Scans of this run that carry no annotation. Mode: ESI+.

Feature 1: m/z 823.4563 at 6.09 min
257.113 999
370.198 859
455.247 600
342.200 208
258.115 198
284.158 153
369.213 134
371.197 119
456.250 112
102.061 88
184.071 71
266.146 67
185.091 62
167.084 51
128.078 42
285.174 39
343.199 30
181.082 29
515.303 26
196.123 26
281.133 26
457.247 26
166.146 24
463.220 24
472.182 24
186.099 24
135.081 23
344.207 23
353.211 22
456.208 22
498.320 21
209.129 20
469.262 20
100.080 20

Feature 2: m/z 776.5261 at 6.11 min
776.529 999
184.077 41
206.131 24
409.283 21
388.233 19
461.292 18
465.278 18
146.988 17
774.440 17
191.013 17
337.165 17
774.505 17
145.108 16
382.198 16
322.266 15
193.093 15
462.312 15
485.218 15
152.062 15
340.241 15
166.936 14
315.112 14
631.406 14
354.977 14
139.078 14
277.194 13
415.721 13
669.226 13
219.096 13
251.097 13
280.259 13
467.303 13
357.241 12
675.346 12
684.351 12
270.220 12

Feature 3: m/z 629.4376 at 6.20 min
317.208 999
318.211 181
207.100 113

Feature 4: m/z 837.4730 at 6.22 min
271.128 999
384.212 669
469.265 371
272.132 164
142.090 149
470.270 122
385.213 121
284.161 121
369.212 110
356.218 104
370.198 64
357.219 60
257.113 52
185.094 45
455.251 44
266.151 43
102.058 31
243.135 27
386.215 21

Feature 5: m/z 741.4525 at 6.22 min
384.211 999
271.127 879
469.266 766
645.426 495
215.177 436
470.267 186
272.128 162
385.211 151
646.433 151
369.212 134
216.180 121
356.214 117
370.203 113
142.089 110
455.249 108
257.113 89
471.276 74
284.163 53
328.185 51
371.201 50
483.360 50
102.061 46
270.143 46
256.133 44
409.282 44
383.219 34
468.284 34
258.105 33
184.075 31
410.277 29
273.158 29
197.166 28
345.202 27
101.076 25
197.135 25
603.537 24

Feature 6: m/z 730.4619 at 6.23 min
271.129 999
384.213 884
469.265 686
369.214 572
409.280 567
324.228 407
215.178 338
284.162 261
470.269 178
370.203 169
257.114 162
385.217 160
356.215 148
272.135 146
211.143 126
410.284 125
692.441 116
455.250 102
142.089 73
325.230 72
381.288 71
693.434 63
383.231 60
183.153 50
266.151 49
341.220 49
411.288 46
623.448 44
102.061 42
589.561 40
185.092 38
215.145 37
579.354 36
216.180 35
243.135 35
371.199 34

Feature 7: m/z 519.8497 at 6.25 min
269.186 999
212.166 647
368.255 427
356.193 366
299.171 365
184.172 285
118.129 225
184.076 212
384.226 186
340.262 169
271.176 159
271.142 149
367.231 149
257.126 134
453.306 132
214.122 129
441.286 127
231.210 122
328.198 114
469.273 111
341.263 105
270.191 100
213.171 98
369.254 87
129.105 86
282.178 81
427.268 80
157.102 75
441.248 75
242.148 72
200.110 71
370.203 70
183.115 62
424.254 62
197.169 55
186.123 54

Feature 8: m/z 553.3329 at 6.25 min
256.131 999
369.209 386
257.135 150
128.076 117
341.221 84
242.148 77
193.088 60
101.078 57
171.118 52
214.151 51
259.127 47
145.101 42
228.131 35
213.130 33
468.286 33
370.213 32
314.981 30
197.141 30
480.127 30
281.199 30
351.189 29
202.129 28
321.207 28
333.990 27
427.215 27
287.166 27
325.201 27
125.002 26
151.109 26
123.120 25
344.219 25
391.280 25
175.079 25
153.130 24
182.098 24
135.088 24

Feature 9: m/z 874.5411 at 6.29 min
512.304 999
612.409 664
413.239 644
184.076 570
300.156 464
381.249 404
608.376 381
513.312 360
498.291 341
725.424 324
839.536 261
523.321 252
509.308 191
613.413 178
296.195 165
840.531 153
626.429 151
824.495 140
438.271 134
711.403 134
414.242 133
399.226 132
625.366 128
726.428 125
313.187 125
412.256 122
382.252 118
736.457 114
282.146 109
810.468 99
609.372 94
398.241 86
640.366 83
497.302 82
301.154 80
634.396 72

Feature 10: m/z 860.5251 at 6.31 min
440.249 999
612.407 907
667.378 692
355.196 494
381.248 302
613.410 281
441.249 264
668.378 263
823.469 230
442.262 224
256.130 217
568.307 207
296.197 205
509.307 200
738.419 179
184.076 131
356.202 105
824.475 98
666.423 95
669.389 94
739.411 85
737.454 62
822.505 61
382.251 57
581.361 57
594.398 55
357.209 55
185.095 54
211.143 50
614.415 48
569.314 48
232.166 47
443.272 46
510.306 45
595.389 44
313.188 44

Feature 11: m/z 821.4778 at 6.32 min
271.129 999
384.211 704
469.265 320
268.165 176
385.218 159
272.135 124
142.088 112
353.222 112
470.267 95
356.218 75
169.095 73
184.074 58
370.199 55
455.249 38
128.071 33
215.138 28
357.227 28
102.061 28
257.123 27
386.223 26
243.139 25
282.180 25
328.186 25
189.165 22
256.134 22

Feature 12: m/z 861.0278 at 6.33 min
440.250 999
626.424 766
355.199 651
612.414 438
667.380 405
381.250 394
296.195 357
653.362 308
441.253 283
256.131 279
442.262 277
184.074 265
627.424 263
809.450 261
509.307 192
568.312 192
666.414 168
668.384 162
356.199 150
724.402 145
738.420 143
613.411 142
382.255 132
654.364 108
581.363 96
725.409 82
569.310 81
810.454 79
823.485 75
185.093 67
297.199 64
246.181 64
669.390 61
737.460 58
655.378 58
510.311 57

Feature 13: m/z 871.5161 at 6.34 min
648.411 999
440.251 574
869.587 544
498.292 540
355.198 429
725.421 406
653.366 368
649.415 338
296.196 315
381.249 303
612.409 299
413.238 286
809.453 242
634.388 224
626.425 214
499.295 189
839.535 172
724.402 171
654.368 169
608.381 168
726.429 167
412.254 161
256.130 157
300.154 156
810.466 150
824.492 144
441.255 142
523.323 140
613.415 134
327.200 133
509.308 132
626.356 104
531.295 99
356.213 90
568.307 87
667.391 83

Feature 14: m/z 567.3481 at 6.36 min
270.144 999
383.226 161
142.089 138
101.077 121
242.149 87
271.151 79
341.215 58
384.223 56
214.157 48
114.098 47
482.296 41
355.233 40
256.127 33
159.115 30
323.204 30
243.142 28
197.129 27
565.639 27
224.139 25
143.094 23
196.145 21
313.224 20

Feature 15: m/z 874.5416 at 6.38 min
184.076 999
498.294 760
413.241 530
725.423 503
612.411 385
300.157 381
381.249 346
296.195 346
440.248 339
634.388 300
499.291 289
523.328 281
412.260 278
355.196 268
648.402 254
839.546 230
608.383 182
454.265 178
613.414 166
824.493 162
414.240 140
726.420 132
825.492 132
256.129 122
667.378 116
282.148 109
649.406 106
635.389 104
455.273 91
653.351 87
510.310 86
840.533 86
215.141 83
639.388 82
697.456 81
531.283 79

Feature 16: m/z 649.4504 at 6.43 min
649.450 999
337.233 229
177.128 117
319.224 39
338.236 36
353.203 30
335.257 22
195.136 21
184.068 19
647.451 19
195.103 18
247.087 18
173.136 17
333.208 17
371.216 17
178.131 16
351.189 15
137.059 15
372.216 14
207.113 14
149.101 13
352.183 13
277.087 13
253.196 12
166.096 12
189.044 12
331.175 12
261.096 11
335.218 11
337.136 11
318.207 11
333.141 10
138.104 10
290.119 10
334.216 10
297.183 10

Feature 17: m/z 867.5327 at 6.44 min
440.250 999
626.425 926
355.198 684
667.379 631
381.249 369
627.428 296
454.265 284
296.197 277
442.262 256
256.131 250
823.470 235
668.382 230
738.416 225
441.253 214
509.308 195
612.407 182
568.310 171
666.417 125
669.393 119
356.201 113
681.394 113
824.473 94
382.251 90
822.512 84
739.422 77
357.209 77
455.267 76
581.364 70
510.312 68
297.199 66
443.268 58
613.411 57
737.459 56
371.226 53
628.432 50
541.334 46

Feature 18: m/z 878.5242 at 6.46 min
648.408 999
440.249 855
355.198 667
667.377 499
381.249 461
296.196 396
649.408 374
413.233 373
498.291 320
256.127 292
612.410 292
184.075 291
454.263 287
626.424 250
634.396 242
441.250 237
512.303 222
738.425 209
824.482 200
627.418 191
382.254 174
531.282 162
356.205 152
613.404 151
313.194 150
823.468 147
668.384 135
300.153 135
635.400 134
214.116 124
228.138 121
424.254 113
650.412 112
514.317 110
211.148 108
739.445 108

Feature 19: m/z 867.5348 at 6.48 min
626.422 999
454.263 723
355.196 644
667.376 407
381.244 381
455.262 338
823.470 300
627.422 282
256.128 269
440.248 254
296.201 227
668.379 199
442.265 196
738.411 186
509.305 184
441.254 132
184.076 128
356.198 128
628.424 127
581.364 127
824.468 123
582.330 113
612.404 100
681.393 95
327.203 86
357.213 85
822.513 84
370.213 76
608.419 76
527.315 72
666.415 64
648.399 64
568.327 61
257.134 60
739.420 60
369.207 58

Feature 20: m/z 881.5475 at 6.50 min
512.307 999
413.241 639
612.412 562
648.406 387
498.292 381
296.197 370
184.076 361
300.153 358
381.247 340
454.265 325
739.436 320
513.313 281
355.195 278
414.246 265
839.528 205
626.428 204
613.408 200
412.255 199
608.376 192
509.306 181
523.320 164
840.545 160
649.412 157
639.389 146
609.379 144
725.431 142
667.384 140
736.434 128
640.365 120
524.326 119
838.516 119
272.161 118
740.447 110
382.250 106
313.185 97
301.161 96

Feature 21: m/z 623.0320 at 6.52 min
623.033 999
540.005 922
477.989 374
558.017 294
393.969 209
475.994 204
455.989 156
413.975 125
415.972 122
541.009 108
331.955 107
351.958 76
211.145 62
324.228 62
289.943 57
478.986 49
457.983 46
290.927 43
395.965 41
287.947 39
373.966 37
291.937 37
353.958 36

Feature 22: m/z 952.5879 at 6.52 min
768.498 999
769.503 460
738.417 316
440.250 265
653.361 212
355.197 153
739.417 131
851.498 111
770.500 92
441.247 85
654.366 73
523.320 61
651.382 52
852.506 51
270.144 45
282.183 45
374.238 44
938.527 42
356.202 39
395.263 38
568.309 35
524.329 32
740.425 30
771.504 28
357.213 28
484.310 24
652.388 23
442.254 22

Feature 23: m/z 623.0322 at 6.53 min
540.006 999
623.031 972
477.989 426
558.015 316
393.971 266
475.992 214
455.986 190
413.976 158
415.971 149
541.007 131
331.954 113
351.958 74
289.942 72
478.989 56
324.227 51
287.949 51
457.982 51
373.963 50
291.939 48
333.948 47
353.958 46
211.145 45
269.935 43
309.953 43
559.020 42
329.957 35

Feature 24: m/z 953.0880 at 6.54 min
768.500 999
769.503 496
738.420 355
440.251 343
653.365 227
355.198 190
739.418 155
770.511 130
374.241 113
851.498 92
441.252 78
270.143 67
282.179 65
568.318 62
523.326 57
852.507 57
654.374 48
395.262 43
357.213 41
938.532 35
356.226 33
283.183 32
356.185 32
740.410 32
655.372 31
938.569 30
771.503 28
169.137 27
197.129 26
341.210 26
768.384 26
442.261 24
396.254 24
651.384 23
257.133 20
393.207 20

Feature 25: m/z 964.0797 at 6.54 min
790.485 999
791.485 351
440.248 245
653.361 243
355.194 241
738.420 237
768.496 179
739.417 173
770.496 173
792.487 166
356.191 136
769.503 135
654.375 106
487.216 88
740.437 84
282.181 83
509.331 81
396.226 81
546.355 78
189.095 77
568.318 73
199.107 71
278.136 70
598.520 70
200.994 69
297.129 66
750.503 65
331.177 63
938.529 62
378.199 62
594.382 62
487.315 61
411.120 60
263.203 59
271.204 59
327.182 59

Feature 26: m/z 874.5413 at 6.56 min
454.265 999
626.424 647
355.196 505
681.391 396
627.425 302
381.248 288
256.129 247
455.266 195
682.395 191
509.307 181
296.193 179
837.482 164
752.437 123
582.321 120
442.260 110
669.391 91
666.420 91
357.206 78
356.200 69
382.256 68
510.313 63
369.212 54
541.327 52
327.199 52
667.410 51
246.183 49
670.399 43
581.367 43
838.481 43
443.264 42
229.155 41
456.278 41
583.318 41
753.434 40
628.425 40
737.454 40

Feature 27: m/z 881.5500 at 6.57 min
454.265 999
648.408 914
184.076 754
512.309 641
296.195 480
369.216 416
612.406 386
381.247 331
681.390 322
455.275 320
413.237 312
355.199 295
649.414 276
634.393 266
426.269 266
509.310 243
300.158 226
682.399 221
626.416 213
498.285 205
824.493 201
513.312 188
256.129 183
667.385 162
627.430 160
837.491 159
270.150 149
750.448 138
215.181 128
613.415 122
370.210 118
854.568 118
668.380 116
608.392 116
725.412 114
246.182 110

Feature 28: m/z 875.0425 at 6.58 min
454.265 999
355.197 670
626.421 512
681.396 357
381.249 311
256.130 304
455.269 291
296.198 236
627.424 230
682.396 178
442.268 171
356.202 141
509.309 140
752.433 126
837.488 111
669.390 88
582.326 74
357.208 74
382.253 72
327.201 68
228.133 67
648.397 62
838.483 61
211.145 59
666.415 58
628.428 58
185.094 57
299.173 51
753.441 50
297.198 50
257.133 49
384.224 47
443.264 47
822.530 46
583.328 44
456.271 43

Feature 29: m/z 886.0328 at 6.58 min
454.262 999
648.403 543
355.195 437
681.402 305
649.414 295
184.074 205
512.301 203
256.128 201
296.196 198
357.198 177
300.157 154
413.236 151
531.293 144
498.283 142
682.397 140
211.150 133
445.372 133
837.486 128
455.268 109
286.142 96
327.201 92
582.309 92
466.309 85
683.405 85
725.415 83
612.322 81
215.176 78
446.366 76
513.321 76
381.250 76
232.164 72
612.413 68
341.233 66
499.298 66
626.421 66
232.973 65

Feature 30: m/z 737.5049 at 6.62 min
737.506 999
271.130 168
384.222 93
282.185 74
479.372 66
367.261 58
409.275 55
379.226 52
186.085 50
215.184 49
233.161 49
340.286 45
268.211 44
645.451 44
319.258 42
599.515 42
194.116 41
343.153 41
147.087 40
239.088 39
181.116 38
479.216 38
567.734 38
163.146 38
168.119 38
267.159 38
407.267 38
217.119 37
293.211 37
254.173 36
140.963 36
578.397 36
143.092 35
169.106 35
379.310 35
735.461 35

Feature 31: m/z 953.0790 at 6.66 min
769.480 999
440.249 460
770.486 459
738.416 364
653.357 295
355.198 244
739.421 151
441.252 132
771.487 127
654.367 112
851.508 106
484.318 98
395.268 79
270.139 63
282.180 57
524.316 55
568.304 54
396.269 49
852.501 49
356.192 48
740.419 44
467.309 42
680.437 42
569.319 42
652.362 41
939.563 36
331.188 34
790.484 33
240.094 31
525.303 31
399.264 30
772.484 30
355.154 27
375.221 27
199.108 26
526.304 26

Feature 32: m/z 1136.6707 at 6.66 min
440.248 999
738.417 603
653.357 423
355.193 394
739.418 233
654.365 215
441.253 198
270.146 137
467.313 136
851.498 122
1136.678 100
187.112 92
149.092 92
621.350 80
356.204 79
852.505 79
293.151 76
568.297 75
938.526 73
231.100 70
370.210 69
597.362 65
629.448 60
742.421 60
116.080 59
280.188 58
309.059 58
369.242 58
183.148 57
195.081 57
612.317 57
257.124 56
223.100 56
354.367 55
497.272 54
240.097 54

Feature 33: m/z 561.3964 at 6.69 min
561.395 999
147.085 56
296.988 42
475.268 39
164.941 35
251.198 34
131.092 33
337.016 31
485.156 31
197.136 31
435.235 29
184.074 28
197.082 28

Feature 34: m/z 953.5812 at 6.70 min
769.482 999
770.488 426
440.250 373
738.415 357
355.200 259
653.366 241
441.254 139
654.366 129
282.177 124
375.229 112
739.412 112
523.329 96
395.267 90
771.492 87
851.500 74
270.147 72
568.315 66
852.505 57
399.260 54
837.486 51
680.437 50
652.359 48
791.472 48
356.194 48
524.332 43
938.542 43
357.208 42
792.469 40
752.429 39
376.223 36
242.156 36
355.155 32
667.384 32
496.304 31
484.301 31
751.471 31

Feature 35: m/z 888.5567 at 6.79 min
512.308 999
413.239 579
612.401 337
513.308 300
739.432 233
300.158 214
381.249 188
426.267 155
613.404 155
414.240 147
622.389 143
853.546 138
509.305 134
296.197 127
622.025 120
623.393 119
653.399 119
838.495 118
282.145 117
537.341 115
341.220 102
327.201 99
498.294 95
750.450 95
514.308 87
854.546 80
626.415 79
242.146 76
640.372 75
283.017 71
740.427 71
382.255 69
452.281 60
342.216 54
707.442 51
270.313 50

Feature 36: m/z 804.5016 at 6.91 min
595.469 999
220.171 586
184.075 541
611.463 495
180.137 490
392.182 401
352.152 356
489.357 324
335.258 319
596.477 311
278.114 290
261.220 276
135.120 256
529.387 246
612.471 242
177.131 230
317.247 228
318.148 215
163.151 206
159.121 204
374.181 192
334.139 181
149.137 176
319.154 172
95.093 151
107.093 140
597.481 140
351.247 135
243.212 134
393.191 133
238.177 131
277.217 126
119.090 125
163.111 121
652.408 121
276.134 115

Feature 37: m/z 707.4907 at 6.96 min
707.493 999
184.076 87
230.141 45
249.107 43
147.123 41
135.116 34
291.163 34
375.297 33
193.145 32
289.204 31
233.076 30
100.083 30
440.414 30
265.105 30
284.324 30
148.130 28
365.257 28
250.182 28
705.466 27
298.201 27
392.243 26
427.375 26
205.085 25
185.071 25
234.119 25
336.362 25
467.368 25
469.290 25
290.207 25
177.085 23
99.053 23
246.092 23
295.135 23
185.143 23
245.137 23
393.105 23

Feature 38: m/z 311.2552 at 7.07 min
311.259 999
309.339 94
163.151 89
133.106 86
209.109 63
159.084 59
212.199 59
226.131 58
129.072 55
298.112 50
193.128 50
195.124 49
296.330 48
145.075 47
164.122 45
172.085 45
210.077 45

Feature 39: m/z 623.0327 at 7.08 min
540.005 999
623.032 963
477.989 376
558.016 336
455.987 223
475.992 218
393.970 203
415.972 135
413.976 126
541.012 121
351.961 98
331.951 91
289.945 70
457.981 63
353.955 49
291.939 46
373.965 46
478.984 45
290.925 43
287.947 41
352.948 40
395.964 40
269.937 40
292.922 39
329.962 36
411.979 35

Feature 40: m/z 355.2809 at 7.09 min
338.377 999
296.330 525
339.383 237
355.280 237
297.335 160
298.341 43
100.116 40
297.304 35
340.383 27
353.360 25
336.355 22
282.315 20

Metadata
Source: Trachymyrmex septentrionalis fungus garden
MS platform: maXis
Treatment: PBS control
Extract: dichloromethane:methanol 2:1
Time: day 4
Material: fungus garden
Dataset: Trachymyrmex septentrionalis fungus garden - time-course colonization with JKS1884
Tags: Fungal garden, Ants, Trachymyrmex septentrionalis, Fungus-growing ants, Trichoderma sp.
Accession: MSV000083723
